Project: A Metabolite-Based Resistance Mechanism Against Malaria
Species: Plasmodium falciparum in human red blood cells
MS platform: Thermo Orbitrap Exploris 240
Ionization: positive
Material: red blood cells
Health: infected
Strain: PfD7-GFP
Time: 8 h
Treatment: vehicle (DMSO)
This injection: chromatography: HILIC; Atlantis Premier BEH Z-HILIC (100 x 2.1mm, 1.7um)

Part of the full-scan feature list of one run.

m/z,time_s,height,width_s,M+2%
837.275,891,7.8e4,8,-
562.804,891,6.3e4,7,-
757.551,891,2.3e5,6,-
850.169,891,1.3e5,8,-
844.000,891,1.2e5,7,-
841.888,891,1.1e5,24,-
837.385,891,1.1e5,6,-
838.274,891,9.7e4,6,-
802.154,891,8.0e4,10,-
891.939,892,1.5e5,6,-
839.165,892,8.7e4,12,-
849.497,892,8.6e4,6,-
798.578,892,7.3e4,8,-
888.231,893,1.2e5,12,-
891.410,893,7.8e4,20,-
802.207,894,1.2e5,17,-
798.422,894,9.8e4,6,-
802.366,894,9.0e4,24,-
894.348,894,6.8e4,10,-
798.104,895,1.9e5,4,-
759.250,895,1.7e5,15,-
842.832,895,1.3e5,12,-
858.115,895,1.2e5,25,-
796.527,895,1.1e5,10,-
838.663,895,1.1e5,21,-
796.579,895,1.0e5,10,-
779.791,895,8.7e4,14,-
793.786,895,7.2e4,6,-
891.177,896,2.8e5,6,-
842.777,896,1.7e5,5,-
891.821,896,1.5e5,9,-
839.500,896,1.2e5,6,-
844.718,896,1.1e5,7,-
755.049,896,9.5e4,8,-
844.831,896,8.7e4,14,-
896.937,896,8.3e4,13,-
838.553,896,8.1e4,18,-
721.145,897,2.7e5,4,-
798.000,897,1.6e5,26,-
858.282,897,1.5e5,10,-
